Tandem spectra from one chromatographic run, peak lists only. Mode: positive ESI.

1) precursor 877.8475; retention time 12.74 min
226.9504(100.0) | 430.9152(60.2)
336.9282(47.5) | 362.9285(43.2)
469.9210(39.2) | 472.9034(36.7)
404.9196(27.1) | 401.9383(26.2)
540.8976(25.3) | 333.9431(24.1)
634.8953(24.1) | 107.9750(23.8)
265.9604(21.6) | 566.9070(20.4)
538.0267(17.6) | 378.8912(17.3)
441.9220(17.3) | 407.9716(17.0)
537.9407(17.0) | 446.8889(16.7)
498.8925(16.4) | 90.9858(15.7)

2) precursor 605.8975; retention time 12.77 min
200.9567(100.0) | 129.9909(39.0)
158.9694(32.9) | 265.9709(32.9)
226.9575(32.3) | 197.9808(22.5)
336.9360(19.2) | 242.9295(16.9)
266.9770(13.7) | 281.2552(12.4)
243.9605(12.0) | 404.9294(10.6)
106.9526(10.4) | 431.3628(10.4)
268.9694(10.2) | 374.9219(9.6)
172.1175(9.4) | 503.3457(9.2)
164.9202(9.0) | 227.9617(9.0)
577.3074(8.6) | 603.4329(8.6)

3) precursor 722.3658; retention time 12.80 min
226.9739(100.0) | 430.9623(32.9)
265.9877(30.0) | 472.9491(28.3)
362.9689(26.1) | 540.9476(20.6)
381.3369(19.9) | 447.9459(19.9)
311.9543(18.9) | 685.4888(17.0)
514.9372(15.6) | 244.9540(15.3)
634.9513(14.9) | 158.9763(14.1)
684.2930(14.1) | 393.3318(13.7)
404.9727(13.7) | 498.9551(13.2)
467.2272(13.0) | 385.2256(12.7)
468.9237(12.7) | 472.0060(12.5)

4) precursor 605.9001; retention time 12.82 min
200.9848(100.0) | 266.0083(58.8)
226.9889(53.8) | 198.0069(16.6)
133.0118(15.8) | 375.9984(15.8)
235.1736(15.2) | 603.5192(14.7)
128.9753(13.9) | 176.9685(13.9)
130.0095(13.6) | 267.0170(13.4)
218.9950(13.1) | 403.2715(13.1)
523.4319(13.1) | 447.9850(12.8)
571.5748(12.8) | 216.9527(12.6)
336.9810(12.6) | 505.5012(12.6)
532.5052(12.6) | 603.6170(12.3)

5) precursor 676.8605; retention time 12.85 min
336.9606(100.0) | 226.9709(95.1)
472.9583(80.4) | 404.9567(72.6)
401.9738(67.1) | 158.9810(54.4)
265.9901(46.1) | 469.9718(45.1)
244.9507(41.7) | 294.9627(39.2)
407.0001(37.3) | 566.9479(36.8)
540.9393(35.3) | 200.9770(33.8)
378.9460(30.9) | 242.9474(29.9)
651.9770(28.9) | 556.9370(27.9)
181.1052(27.0) | 498.9485(26.0)
407.2101(24.5) | 430.9583(23.0)

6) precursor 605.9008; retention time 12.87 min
226.9491(100.0) | 200.9524(79.1)
158.9618(49.4) | 336.9294(49.1)
265.9610(41.9) | 227.9502(28.7)
331.9970(19.8) | 378.9147(19.8)
570.8394(17.4) | 134.0122(15.9)
151.9706(15.0) | 521.5997(15.0)
174.9346(14.4) | 159.9580(14.1)
603.4274(14.1) | 197.9758(13.5)
268.9334(13.5) | 175.9522(13.2)
404.9065(13.2) | 430.9108(13.2)
129.9926(12.9) | 130.9884(12.9)

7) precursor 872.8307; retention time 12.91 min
226.9525(100.0) | 702.8753(30.6)
430.9171(23.7) | 566.8874(22.4)
362.9287(16.1) | 294.9314(14.4)
158.9653(13.5) | 634.8914(13.5)
227.9506(12.9) | 214.9720(10.0)
228.9542(9.0) | 431.9299(8.9)
631.5367(8.9) | 598.8501(8.7)
265.9602(8.4) | 530.0134(8.4)
828.7767(8.4) | 669.2020(8.2)
605.9003(7.6) | 608.8628(7.3)
431.0643(6.9) | 774.8318(6.9)

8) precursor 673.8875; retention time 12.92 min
265.9607(100.0) | 226.9509(87.6)
200.9500(75.5) | 158.9631(44.7)
174.9374(28.9) | 352.9026(28.0)
336.9294(27.0) | 430.9392(23.6)
515.8870(23.0) | 242.9270(22.7)
469.9254(21.4) | 266.9649(20.8)
294.9420(20.5) | 369.1868(20.2)
129.9897(19.6) | 301.1897(17.1)
333.9492(16.8) | 197.9775(16.1)
362.9253(15.8) | 516.8910(15.8)
628.3049(15.8) | 430.9101(14.9)

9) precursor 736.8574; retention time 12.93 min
226.9511(100.0) | 430.9153(47.5)
702.8682(43.5) | 362.9282(33.8)
158.9642(28.2) | 498.9128(21.3)
566.8969(13.4) | 363.9320(11.7)
294.9349(11.0) | 703.8660(9.9)
634.8860(9.5) | 431.9310(9.0)
296.9405(8.0) | 733.5259(7.8)
225.2384(7.1) | 499.8947(7.0)
500.9364(7.0) | 311.9405(6.9)
597.0101(6.8) | 420.8918(6.6)
532.8510(6.3) | 583.8712(6.3)

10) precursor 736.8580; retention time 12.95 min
226.9524(100.0) | 430.9172(78.8)
702.8682(44.6) | 362.9279(41.8)
158.9647(37.5) | 498.9039(29.4)
566.9020(28.7) | 634.8887(22.9)
294.9435(16.0) | 227.9583(14.8)
396.8632(9.5) | 364.9308(9.3)
503.3880(8.7) | 703.8779(8.6)
437.1717(8.0) | 293.1438(7.9)
375.2411(7.9) | 312.0192(7.6)
289.1672(7.5) | 381.2987(7.3)
502.8791(7.3) | 465.2221(7.0)

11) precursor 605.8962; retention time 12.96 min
226.9505(100.0) | 200.9549(55.5)
265.9652(38.3) | 158.9677(32.1)
239.8999(21.6) | 197.9740(19.4)
430.9009(17.0) | 421.2652(16.2)
129.9891(15.9) | 311.0988(15.6)
226.9990(15.4) | 404.9190(15.4)
130.9925(15.1) | 230.9259(15.1)
366.9088(15.1) | 266.9533(14.6)
277.1486(14.6) | 250.1045(14.3)
294.9491(14.3) | 336.9375(14.0)
362.9641(13.7) | 416.1666(13.5)

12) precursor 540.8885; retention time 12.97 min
200.9539(100.0) | 226.9539(58.1)
158.9633(27.1) | 129.9877(21.9)
158.9827(17.2) | 285.1304(16.7)
135.0033(15.9) | 227.9576(15.4)
90.9825(14.8) | 323.1554(14.3)
265.9592(14.1) | 497.2937(13.8)
195.1026(13.5) | 266.0079(13.0)
378.8660(13.0) | 231.2556(12.5)
339.1547(11.7) | 351.1897(11.7)
311.9243(11.5) | 510.3463(10.9)
270.9679(10.7) | 352.8999(9.4)

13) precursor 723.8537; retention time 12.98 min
226.9530(100.0) | 362.9334(34.2)
430.9149(24.7) | 431.9236(22.6)
566.8946(22.2) | 294.9418(21.5)
472.9024(16.9) | 363.9270(14.3)
402.9503(13.2) | 200.9446(12.5)
448.9083(11.8) | 275.9920(11.5)
721.4156(11.5) | 281.9420(11.3)
228.9601(11.1) | 680.2202(10.9)
692.5721(10.9) | 542.9402(10.6)
560.5023(10.6) | 676.8860(10.6)
498.9923(10.4) | 516.8474(10.4)

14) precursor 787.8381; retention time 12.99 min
226.9503(100.0) | 242.9240(30.3)
430.9216(29.8) | 362.9236(27.8)
265.9659(20.3) | 228.9583(19.0)
447.9098(18.0) | 514.8870(17.8)
414.2706(15.8) | 311.9278(15.3)
401.9301(14.3) | 537.4589(14.3)
741.8602(14.0) | 518.1332(13.5)
402.9423(13.3) | 498.9082(13.3)
310.9172(13.0) | 200.9490(12.8)
735.8663(12.3) | 243.9382(11.8)
158.9650(11.5) | 394.3040(11.5)

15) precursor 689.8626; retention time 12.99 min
226.9509(100.0) | 362.9271(43.0)
352.9000(41.4) | 430.9137(33.7)
488.8741(27.1) | 265.9635(23.8)
608.8759(23.3) | 498.8974(21.6)
677.8709(18.1) | 363.9221(17.0)
272.0519(16.7) | 354.8936(16.7)
401.9408(16.4) | 686.4504(15.6)
404.9161(15.1) | 566.9018(14.8)
158.9614(14.5) | 624.8671(14.5)
472.9124(14.2) | 557.9091(14.2)
336.9227(13.7) | 353.2533(13.4)

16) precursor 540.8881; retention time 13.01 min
200.9477(100.0) | 226.9462(58.5)
129.9828(52.8) | 197.9752(29.6)
158.9621(23.2) | 202.9824(17.5)
265.9557(15.7) | 277.1696(15.7)
201.9517(14.4) | 337.0620(14.4)
270.9886(13.9) | 106.9481(13.4)
182.1154(13.4) | 228.9507(13.4)
150.1280(13.1) | 347.1626(13.1)
277.1364(12.9) | 336.9159(12.6)
507.2835(12.4) | 243.9340(11.9)
369.0563(11.9) | 134.9993(11.6)

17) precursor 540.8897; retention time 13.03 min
200.9502(100.0) | 158.9617(49.4)
226.9508(46.3) | 129.9836(37.5)
200.9849(27.8) | 539.2329(21.6)
182.9596(20.8) | 132.9927(20.5)
379.9202(20.1) | 499.3491(19.7)
501.4816(19.7) | 447.9136(19.3)
201.9487(18.9) | 107.9630(17.8)
242.9469(17.8) | 539.2791(17.8)
539.3207(17.4) | 175.9457(17.0)
289.1578(17.0) | 337.9246(17.0)
265.9537(16.6) | 310.9344(16.6)

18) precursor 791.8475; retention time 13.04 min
226.9462(100.0) | 498.8942(31.1)
336.9250(26.7) | 430.9087(26.0)
158.9632(25.4) | 294.9344(23.2)
702.8698(23.2) | 540.8820(20.4)
265.9623(19.8) | 692.8284(19.1)
362.9219(18.6) | 608.8801(18.3)
676.8468(18.3) | 398.8357(17.6)
472.8893(17.6) | 243.9281(17.3)
650.8289(16.8) | 634.8762(15.0)
401.2080(14.5) | 635.8774(14.0)
189.0802(13.7) | 388.8436(13.2)

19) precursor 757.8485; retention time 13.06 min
158.9792(100.0) | 226.9729(93.9)
430.9536(67.9) | 362.9537(53.7)
540.9384(47.3) | 401.9737(32.4)
420.9253(28.4) | 472.9515(28.1)
488.9245(26.3) | 608.9375(20.6)
228.9834(20.3) | 499.9474(20.3)
720.9346(19.3) | 242.9444(18.6)
265.9769(18.6) | 498.9459(18.6)
227.9787(17.6) | 489.9243(17.2)
294.9704(16.9) | 676.8952(16.9)
609.0024(16.6) | 677.9157(16.6)

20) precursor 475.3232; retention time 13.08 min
200.9813(100.0) | 135.0260(34.8)
158.9904(33.7) | 226.9865(26.2)
179.0983(19.5) | 305.0132(19.1)
290.1985(18.8) | 473.4065(16.3)
280.7925(15.2) | 201.0607(13.8)
371.3506(8.5) | 319.1896(8.2)

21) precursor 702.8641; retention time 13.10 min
226.9777(100.0) | 362.9688(26.4)
430.9655(14.6) | 158.9824(13.4)
294.9710(8.4)

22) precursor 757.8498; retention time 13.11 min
226.9779(100.0) | 362.9685(65.9)
158.9830(53.3) | 472.9594(41.8)
608.9648(33.3) | 430.9613(30.5)
488.9276(23.8) | 498.9608(22.0)
294.9713(21.0) | 566.9580(20.3)
540.9633(19.7) | 702.9398(17.7)
352.9378(16.9) | 211.1186(16.7)
336.9579(15.9) | 216.9449(15.6)
624.9500(15.6) | 228.9828(14.4)
200.9801(13.8) | 217.1296(13.3)
634.9495(13.1) | 676.9356(12.8)

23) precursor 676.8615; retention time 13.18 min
336.9240(100.0) | 226.9470(81.6)
404.9129(63.0) | 472.8959(54.3)
200.9490(40.8) | 362.9231(32.6)
242.9230(32.4) | 430.9078(32.1)
158.9618(28.5) | 540.8854(27.0)
498.8999(23.3) | 378.9214(16.5)
514.8721(14.4) | 608.8869(13.1)
582.8878(12.6) | 515.8921(12.1)
566.8804(11.7) | 310.9124(11.6)
379.9143(11.6) | 337.9242(11.4)
404.9854(11.2) | 239.9697(10.7)

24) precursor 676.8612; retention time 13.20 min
200.9517(100.0) | 226.9518(86.6)
336.9261(66.6) | 362.9257(32.4)
242.9232(27.8) | 430.9032(26.3)
404.9056(20.8) | 378.8997(19.8)
158.9623(17.3) | 446.8918(14.3)
514.8917(11.6) | 243.9212(10.0)
158.9985(9.4) | 106.9491(8.4)
334.1083(8.2) | 268.9377(7.8)
313.0255(7.8) | 650.8557(7.3)
227.9536(7.1) | 338.9556(7.1)
498.9153(6.9) | 566.9062(6.9)

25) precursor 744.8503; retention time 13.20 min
200.9505(100.0) | 336.9245(98.4)
362.9254(73.5) | 226.9488(67.4)
404.9155(55.6) | 242.9241(37.2)
566.8851(25.9) | 294.9283(25.4)
472.9083(23.5) | 430.9141(22.2)
294.9373(21.7) | 337.9273(19.8)
268.9387(17.9) | 582.8697(17.9)
378.8948(17.4) | 158.9630(15.2)
227.9522(15.0) | 295.9413(14.7)
503.9229(14.2) | 446.8907(13.9)
272.9341(13.1) | 650.8442(13.1)

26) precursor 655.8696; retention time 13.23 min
226.9776(100.0) | 158.9937(42.9)
362.9735(37.5) | 466.9508(33.8)
404.9640(26.3) | 608.9437(24.0)
430.9565(23.0) | 90.9864(22.6)
200.9703(22.3) | 450.9608(21.3)
424.9473(20.9) | 467.9448(20.3)
314.9737(19.9) | 452.1759(19.9)
305.9264(19.3) | 220.9556(18.9)
540.8970(18.9) | 336.9737(18.6)
364.9695(18.6) | 540.9456(17.9)
288.9779(17.6) | 592.8766(17.2)

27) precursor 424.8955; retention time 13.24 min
220.9603(100.0) | 221.9571(31.3)
226.9774(23.8) | 288.9578(19.3)
158.9791(14.1) | 300.9578(12.9)
423.2766(12.9) | 282.9329(12.7)
370.9093(12.5) | 221.1447(11.8)
262.9445(11.8) | 406.9075(10.8)
188.9397(10.6) | 198.9167(10.6)
250.9655(10.6) | 269.1351(10.6)
348.9250(10.6) | 350.9355(9.9)
277.2074(9.6) | 224.9523(9.4)
313.2272(8.9) | 225.0926(8.5)

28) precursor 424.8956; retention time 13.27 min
220.9336(100.0) | 288.9174(30.4)
214.9165(21.8) | 238.1135(18.9)
282.8997(17.2) | 256.9056(16.6)
336.8872(16.3) | 238.9382(16.0)
158.9639(15.5) | 212.9518(15.2)
221.9433(15.2) | 90.9799(14.9)
276.9212(14.9) | 289.0094(14.3)
226.9523(13.5) | 250.9405(13.2)
74.9151(12.3) | 288.8774(12.3)
297.1384(12.0) | 362.8741(11.7)
355.2565(10.9) | 178.9596(10.3)

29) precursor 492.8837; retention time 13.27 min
220.9333(100.0) | 288.9200(29.3)
350.8871(14.1) | 238.9523(10.1)
380.8995(8.1) | 158.9628(7.6)
226.9487(6.8) | 336.8849(6.7)
455.1383(6.3) | 304.9178(6.2)
310.8894(6.1) | 290.9188(6.0)
357.0518(5.8) | 90.9783(5.7)
382.0657(5.7) | 162.9430(5.6)
282.9046(5.6) | 158.0219(5.5)
292.9133(5.5) | 362.8704(5.5)
200.9542(5.3) | 289.9270(5.3)

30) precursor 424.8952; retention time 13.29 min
220.9338(100.0) | 214.9161(54.9)
250.9388(31.1) | 232.9279(27.8)
336.8830(25.4) | 222.9331(16.5)
215.0360(16.2) | 90.9797(15.4)
206.9335(14.1) | 374.8868(13.8)
401.0612(13.5) | 217.9525(13.2)
233.9335(13.2) | 394.8677(13.2)
224.8909(12.4) | 340.1675(12.4)
158.9711(12.2) | 220.9715(11.9)
221.9340(11.9) | 224.9416(11.9)
250.8896(11.9) | 282.8940(11.9)

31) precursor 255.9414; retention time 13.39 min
158.9259(100.0) | 140.9176(35.3)
111.9161(18.5) | 215.8625(17.7)
152.9616(16.8) | 224.1184(16.6)
176.9381(14.9) | 156.9450(14.7)
156.1432(13.9) | 179.0018(13.6)
218.9083(13.6) | 115.9670(12.8)
130.9320(12.8) | 174.9406(12.8)
132.9252(12.2) | 189.9507(12.2)
198.9444(12.0) | 151.9197(11.7)
246.9926(11.7) | 179.1056(11.1)
182.9561(10.9) | 190.9449(10.6)

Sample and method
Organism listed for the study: Scleractinia
Mass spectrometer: maXis
Preparation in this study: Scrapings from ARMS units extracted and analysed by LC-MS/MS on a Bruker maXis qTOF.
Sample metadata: method: maXis qTOF LC-MS; material: ARMS unit scrapings; setting: coral reef with pH gradient, Papua New Guinea
Study: Papua New Guinea pH gradient ARMS
Accession: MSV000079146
